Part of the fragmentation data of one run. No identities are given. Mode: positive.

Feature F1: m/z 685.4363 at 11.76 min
[685.436,100.0]

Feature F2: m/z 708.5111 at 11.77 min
[439.203,14.2];
[495.265,73.9];
[496.271,23.2];
[551.327,82.3];
[552.332,35.9];
[607.391,100.0];
[608.394,47.5];
[663.454,80.1];
[664.457,42.4];
[665.463,9.6]

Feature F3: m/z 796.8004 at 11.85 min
[438.287,6.9];
[473.981,6.2];
[496.320,7.9];
[512.675,5.4];
[526.353,4.7];
[612.923,5.5];
[700.484,5.3];
[786.530,4.8];
[793.590,6.8];
[796.796,100.0]

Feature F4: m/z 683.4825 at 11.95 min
[90.978,3.0];
[615.495,100.0];
[616.497,50.4];
[617.500,9.9]

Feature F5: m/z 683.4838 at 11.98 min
[90.977,7.7];
[615.497,100.0];
[616.498,46.0];
[617.496,4.8]

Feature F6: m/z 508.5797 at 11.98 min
[256.263,3.7];
[508.582,100.0]

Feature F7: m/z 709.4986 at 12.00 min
[90.978,3.4];
[641.509,100.0];
[642.515,49.4];
[643.517,8.9];
[705.795,13.2];
[706.130,10.7];
[706.460,9.1];
[706.801,7.1]

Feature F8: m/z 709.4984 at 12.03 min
[641.424,4.5];
[641.512,100.0];
[642.514,49.1];
[643.517,11.0];
[690.463,3.4];
[705.794,26.2];
[706.136,28.7];
[706.470,16.7];
[706.794,4.2]

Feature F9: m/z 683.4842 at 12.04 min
[401.264,4.5];
[615.495,100.0];
[616.497,40.5];
[617.506,9.4];
[681.508,25.2]

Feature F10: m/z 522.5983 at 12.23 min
[520.580,12.1];
[522.597,100.0]

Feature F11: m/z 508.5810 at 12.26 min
[505.337,3.8];
[508.582,100.0]

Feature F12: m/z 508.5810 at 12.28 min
[506.538,4.8];
[508.578,100.0]

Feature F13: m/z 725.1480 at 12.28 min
[423.264,5.3];
[625.520,5.6];
[685.440,44.6];
[686.438,20.0];
[709.809,7.9];
[710.146,6.2];
[725.144,100.0]

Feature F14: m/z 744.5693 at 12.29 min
[676.584,100.0];
[677.588,39.2];
[678.587,13.0];
[741.541,3.5]

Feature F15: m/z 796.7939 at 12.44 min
[409.270,6.9];
[415.939,5.8];
[493.329,6.1];
[496.828,6.6];
[583.392,5.6];
[670.462,6.0];
[699.471,7.4];
[793.593,23.9];
[794.592,9.9];
[796.798,100.0]

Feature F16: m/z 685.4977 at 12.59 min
[617.509,100.0];
[618.513,48.5];
[619.524,9.8];
[683.457,6.0];
[683.526,7.0]

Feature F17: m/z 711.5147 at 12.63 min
[90.976,12.3];
[643.526,100.0];
[644.531,40.6];
[645.537,12.4];
[709.070,4.3];
[709.486,7.0];
[709.674,5.5];
[709.726,4.6]

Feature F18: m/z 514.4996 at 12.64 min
[105.071,30.8];
[122.098,24.0];
[514.496,100.0]

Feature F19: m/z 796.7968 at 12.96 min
[409.264,7.7];
[415.940,5.0];
[438.288,6.6];
[467.306,6.3];
[532.021,4.8];
[554.366,5.9];
[641.437,6.6];
[641.946,5.4];
[793.580,4.5];
[796.800,100.0]

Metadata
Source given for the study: food metagenome
Mass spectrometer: maXis
Study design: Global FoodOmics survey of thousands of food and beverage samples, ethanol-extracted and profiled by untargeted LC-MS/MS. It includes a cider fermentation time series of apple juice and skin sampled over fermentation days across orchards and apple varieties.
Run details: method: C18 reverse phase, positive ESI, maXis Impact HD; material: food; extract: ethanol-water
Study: GFOP - Food - Plate1-26;28
Keywords: Food, Global FoodOmics, GFOP, Beverage
Repository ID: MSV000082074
